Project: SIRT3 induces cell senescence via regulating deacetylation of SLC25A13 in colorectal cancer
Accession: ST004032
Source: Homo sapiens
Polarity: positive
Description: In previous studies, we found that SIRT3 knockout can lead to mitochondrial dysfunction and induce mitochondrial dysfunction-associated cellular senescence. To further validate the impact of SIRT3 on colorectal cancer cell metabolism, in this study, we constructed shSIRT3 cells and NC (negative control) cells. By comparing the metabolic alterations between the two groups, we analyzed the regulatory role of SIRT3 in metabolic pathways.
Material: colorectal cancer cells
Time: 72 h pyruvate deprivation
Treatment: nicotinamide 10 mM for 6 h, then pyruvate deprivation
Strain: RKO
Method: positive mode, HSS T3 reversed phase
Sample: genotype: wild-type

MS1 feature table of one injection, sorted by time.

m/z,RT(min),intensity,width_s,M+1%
952.5163,8.45,4.5e5,12,-
169.0600,8.45,4.2e5,5,-
158.0957,8.45,4.1e5,4,-
714.3874,8.45,3.9e5,8,-
154.1219,8.45,3.3e5,4,-
651.3571,8.45,3.1e5,5,-
705.1354,8.47,1.7e6,10,-
705.2190,8.47,1.5e6,6,-
420.7244,8.47,1.5e6,4,54
714.6387,8.47,1.4e6,10,-
714.5547,8.47,1.4e6,12,65
769.2375,8.47,1.2e6,12,-
769.1466,8.47,1.2e6,12,-
705.0512,8.47,1.0e6,10,75
650.9718,8.47,9.8e5,9,-
779.6969,8.47,9.1e5,15,-
651.0484,8.47,9.0e5,12,-
857.4652,8.47,8.6e5,7,-
241.1082,8.47,8.1e5,4,-
659.6667,8.47,8.0e5,7,-
857.5659,8.47,7.7e5,12,-
715.0560,8.47,5.7e5,6,-
769.6027,8.47,5.1e5,10,-
830.7523,8.47,5.0e5,6,-
440.1462,8.47,4.7e5,16,-
711.9330,8.47,4.3e5,5,-
952.4058,8.47,4.1e5,12,103
857.7655,8.47,3.9e5,14,-
845.7600,8.47,3.9e5,16,162
712.0754,8.47,3.8e5,13,-
140.1063,8.47,2.8e5,6,-
940.0664,8.47,2.6e5,11,-
857.8647,8.47,2.5e5,9,-
204.1234,8.48,2.5e6,5,-
714.7222,8.48,1.6e6,11,-
659.8982,8.48,1.0e6,9,-
375.1279,8.48,5.0e5,6,-
769.5106,8.48,4.9e5,14,-
857.1651,8.48,4.8e5,12,127
660.0522,8.48,4.7e5,10,-
217.1061,8.48,4.6e5,5,-
172.0960,8.48,3.8e5,29,-
129.1018,8.48,3.7e5,4,-
660.1301,8.48,3.7e5,7,-
167.0120,8.48,3.7e5,113,-
766.8485,8.48,3.5e5,7,-
846.3627,8.48,2.8e5,14,-
214.1063,8.50,9.9e5,5,-
212.0907,8.50,9.4e5,5,-
704.9686,8.50,8.1e5,8,155
714.9736,8.50,6.9e5,8,-
845.9610,8.50,6.3e5,7,-
110.5216,8.50,4.4e5,25,-
190.1064,8.50,4.3e5,4,-
474.2310,8.50,4.0e5,5,-
766.6947,8.50,3.3e5,6,-
168.1011,8.50,3.3e5,6,-
857.3645,8.51,8.1e5,11,-
360.2109,8.51,4.0e5,4,-
768.8729,8.51,3.4e5,12,-
779.9695,8.51,3.3e5,13,-
780.0602,8.51,2.6e5,11,-
952.9603,8.51,2.4e5,7,-
99.5312,8.53,8.1e5,87,-
245.1272,8.53,5.3e5,4,-
111.5217,8.53,3.7e5,23,-
380.8837,8.53,3.0e5,6,-
779.3323,8.55,6.9e5,10,-
857.2651,8.55,5.8e5,11,-
112.0755,8.56,1.3e6,6,-
991.1177,8.56,3.4e5,15,-
186.1116,8.56,2.9e5,11,-
846.4610,8.56,2.5e5,10,-
952.8507,8.58,2.8e5,20,-
238.0706,8.60,2.0e6,5,-
414.2464,8.60,3.9e5,4,-
259.1004,8.60,3.5e5,5,-
318.1892,8.60,3.2e5,4,-
109.0759,8.60,2.9e5,19,-
276.1249,8.61,3.1e6,4,14
517.1937,8.61,6.4e5,6,-
110.5216,8.61,5.0e5,15,-
210.1105,8.61,2.4e5,16,-
308.0894,8.63,3.9e5,9,-
381.0983,8.63,3.4e5,5,-
181.0962,8.63,3.3e5,8,-
262.1271,8.63,3.0e5,4,-
303.4368,8.63,2.7e5,13,-
243.1326,8.65,7.9e5,7,-
113.0959,8.66,2.9e5,6,-
714.3873,8.66,2.7e5,4,-
260.1842,8.68,5.0e5,4,-
598.0647,8.68,2.5e5,56,-
991.1786,8.70,4.2e5,7,-
991.2410,8.70,3.8e5,11,-
532.9958,8.71,5.9e5,3,-
532.7447,8.71,4.8e5,4,-
991.3033,8.71,2.7e5,28,-
143.0389,8.71,2.6e5,62,-
932.9933,8.71,2.6e5,18,-
185.1064,8.73,5.7e5,4,-
126.0909,8.73,5.2e5,6,-
184.0986,8.73,3.3e5,4,-
551.1777,8.73,2.9e5,4,-
174.0211,8.75,4.0e6,6,10
167.0331,8.75,2.3e6,8,10
170.1167,8.75,9.5e5,7,-
659.8209,8.75,7.1e5,6,-
188.1272,8.75,6.6e5,4,-
190.0489,8.75,4.0e5,9,-
142.1220,8.75,3.7e5,6,-
105.0334,8.75,2.5e5,8,-
169.0851,8.75,2.5e5,59,-
453.3411,8.76,2.0e6,5,29
248.0549,8.76,5.6e5,6,-
227.1742,8.76,5.4e5,4,-
348.0684,8.76,5.4e5,59,-
303.1719,8.76,4.1e5,4,-
475.3227,8.76,3.6e5,4,-
786.1584,8.76,3.3e5,29,-
991.0558,8.76,3.0e5,17,-
184.0596,8.78,7.3e5,5,-
186.1480,8.78,4.3e5,5,-
857.7658,8.78,3.6e5,8,-
123.0913,8.79,9.5e5,5,-
633.9496,8.79,2.7e5,52,-
259.0733,8.81,5.8e5,4,-
183.1008,8.84,3.1e5,12,-
263.0835,8.84,2.7e5,5,-
257.6226,8.86,2.0e6,4,-
295.1497,8.86,8.0e5,3,-
150.0906,8.86,5.5e5,3,-
192.1010,8.86,3.8e5,5,-
420.0392,8.86,3.6e5,32,-
160.0961,8.88,6.9e5,7,-
241.2023,8.88,4.9e5,4,-
172.9555,8.88,3.7e5,71,-
76.0397,8.89,3.2e6,4,-
99.0553,8.89,3.0e6,4,-
85.0767,8.89,1.8e6,7,-
115.0500,8.89,1.2e6,4,-
88.0395,8.89,1.1e6,4,-
110.5216,8.89,4.9e5,9,-
112.0504,8.89,4.2e5,6,-
129.0654,8.89,4.1e5,98,-
651.2028,8.89,3.6e5,20,-
155.9929,8.89,3.3e5,5,-
125.0706,8.89,3.1e5,48,-
154.0604,8.89,2.4e5,32,-
659.8980,8.91,5.9e5,12,-
336.1648,8.92,1.7e6,5,-
546.3293,8.92,4.1e5,4,-
307.0815,8.92,2.6e5,52,-
284.0547,8.94,5.9e5,4,-
120.0553,8.96,2.9e5,4,-
91.0543,8.97,1.8e6,6,-
174.1117,8.97,5.5e5,6,-
158.1168,8.97,3.9e5,7,-
202.1064,8.99,3.6e5,6,-
157.0853,9.01,2.6e5,70,-
262.0730,9.02,1.5e6,5,-
204.1221,9.02,6.1e5,8,-
162.0542,9.02,3.2e5,4,-
198.1115,9.02,2.4e5,7,-
228.1219,9.04,1.3e6,4,-
277.0668,9.04,4.2e5,4,-
182.1168,9.04,3.6e5,8,-
204.1044,9.04,3.5e5,5,-
515.1669,9.04,2.9e5,7,-
186.1116,9.06,3.6e5,11,-
143.1173,9.07,3.5e6,5,-
376.1880,9.07,5.8e5,5,-
189.6698,9.07,2.5e5,4,-
174.1844,9.09,7.9e5,4,-
745.3781,9.09,5.1e5,8,-
462.1880,9.09,3.5e5,7,-
993.2482,9.09,3.1e5,6,-
167.0695,9.09,2.8e5,4,-
287.2136,9.11,2.0e6,4,-
317.1877,9.11,8.4e5,5,-
220.0628,9.11,4.9e5,4,-
851.5011,9.11,4.7e5,6,-
795.0025,9.11,4.3e5,9,-
917.0780,9.11,4.1e5,8,-
851.5731,9.11,4.0e5,7,-
795.0709,9.11,3.7e5,7,-
917.1562,9.11,3.1e5,9,-
917.4637,9.11,2.7e5,4,-
745.2523,9.11,2.4e5,8,-
120.0805,9.12,1.5e6,11,-
172.1323,9.12,5.8e5,8,-
745.3161,9.12,3.4e5,9,-
148.0750,9.12,2.7e5,5,-
851.7177,9.14,4.4e5,8,-
440.1461,9.14,4.3e5,4,-
851.6438,9.14,4.2e5,12,-
705.3857,9.14,3.7e5,14,-
274.1418,9.14,3.4e5,5,-
917.3088,9.14,3.3e5,12,-
851.8594,9.14,3.2e5,8,-
